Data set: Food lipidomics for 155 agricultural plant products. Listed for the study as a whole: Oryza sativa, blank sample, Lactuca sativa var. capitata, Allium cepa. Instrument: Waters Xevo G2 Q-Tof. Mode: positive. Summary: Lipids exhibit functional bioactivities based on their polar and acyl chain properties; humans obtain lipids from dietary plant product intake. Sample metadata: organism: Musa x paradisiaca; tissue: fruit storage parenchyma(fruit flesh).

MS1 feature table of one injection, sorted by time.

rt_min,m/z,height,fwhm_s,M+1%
5.64,759.5688,9.7e2,10,-
5.64,670.6226,7.8e2,4,-
5.64,279.0955,5.0e2,2,-
5.64,209.0802,4.4e2,4,-
5.64,129.1034,4.1e2,10,-
5.65,896.7396,5.9e2,4,65
5.65,688.4984,4.7e2,7,-
5.65,945.5518,4.4e2,4,46
5.65,692.5181,3.6e2,8,-
5.65,882.7163,9.7e2,4,-
5.65,630.5419,5.3e2,4,-
5.65,943.5575,4.6e2,3,-
5.65,1072.7648,3.5e2,4,-
5.65,822.5952,3.1e2,4,-
5.66,1072.7900,4.2e2,3,-
5.66,207.1601,3.7e2,7,-
5.67,678.5631,1.1e3,5,46
5.67,868.7065,6.8e2,6,-
5.67,714.5027,6.1e2,8,-
5.67,829.6785,4.0e2,7,-
5.67,814.6212,3.3e2,5,-
5.67,761.5954,3.2e2,4,-
5.68,898.6943,7.4e2,7,-
5.68,915.5679,6.6e2,4,-
5.68,167.0346,6.6e2,2,-
5.68,868.6908,5.4e2,4,50
5.68,844.7003,4.3e2,2,-
5.68,788.6137,3.4e2,6,-
5.68,156.1375,3.0e2,2,-
5.69,822.6842,9.9e2,4,-
5.69,898.6458,7.5e2,2,-
5.69,860.7267,7.1e2,4,-
5.69,397.3868,4.9e2,3,-
5.69,883.7257,4.2e2,4,-
5.69,1044.7716,2.8e2,3,-
5.70,897.7224,5.4e2,4,-
5.70,875.6112,4.2e2,7,84
5.71,812.6162,6.3e2,3,-
5.71,783.5831,6.1e2,2,-
5.71,784.5810,5.9e2,12,39
5.71,301.2189,4.5e2,4,-
5.71,878.6413,4.3e2,4,-
5.71,979.7626,3.4e2,4,-
5.71,167.0310,5.8e2,2,-
5.71,899.6901,5.1e2,3,-
5.71,151.1222,4.9e2,2,-
5.71,861.7199,4.8e2,4,-
5.71,824.6629,4.7e2,1,-
5.71,427.3777,4.7e2,10,-
5.71,199.1734,4.5e2,9,-
5.71,697.4770,6.9e2,1,-
5.72,896.7235,6.8e2,7,-
5.72,818.6741,6.5e2,5,-
5.72,978.7478,6.1e2,4,80
5.72,789.6154,5.5e2,2,-
5.72,882.6712,2.9e2,6,-
5.72,690.5043,9.9e2,8,-
5.72,886.6262,8.9e2,6,-
5.72,884.6483,4.3e2,4,-
5.72,845.6964,3.3e2,6,-
5.73,898.7367,5.7e2,2,-
5.73,887.6684,4.1e2,5,-
5.73,915.5600,3.9e2,3,-
5.74,931.7521,3.8e2,3,-
5.74,207.1636,3.7e2,4,-
5.74,963.7732,2.8e2,3,-
5.75,711.6672,1.1e3,4,-
5.75,931.7931,5.9e2,4,-
5.75,392.2904,5.0e2,9,-
5.75,1058.7816,4.2e2,6,-
5.75,1064.7397,3.4e2,4,-
5.76,848.6142,7.6e2,7,-
5.76,167.0376,6.1e2,6,-
5.76,844.6407,3.3e2,4,-
5.76,977.7848,3.0e2,2,-
5.77,664.5859,1.1e3,4,-
5.77,754.5525,3.8e2,3,-
5.77,817.6850,3.4e2,4,-
5.77,878.7212,3.2e2,5,-
5.77,840.6568,3.0e2,2,-
5.77,664.5955,1.0e3,5,-
5.77,895.7154,9.6e2,2,57
5.77,817.6577,6.1e2,4,-
5.77,786.6015,3.9e2,6,-
5.77,151.1259,3.9e2,5,-
5.77,888.6729,3.1e2,3,-
5.77,705.6154,2.8e2,5,-
5.78,756.5599,9.4e2,4,-
5.78,614.5702,6.3e2,2,-
5.78,872.6117,6.1e2,4,-
5.78,1060.7969,5.1e2,3,33
5.78,688.5006,4.4e2,5,-
5.78,887.5357,4.4e2,2,-
5.78,139.1233,3.4e2,4,-
5.79,886.6571,8.7e2,3,-
5.79,1000.7510,4.9e2,5,-
5.80,856.6957,7.4e2,5,-
5.80,898.6677,4.9e2,2,-
5.80,714.5185,4.8e2,4,-
5.80,759.5938,3.7e2,3,-
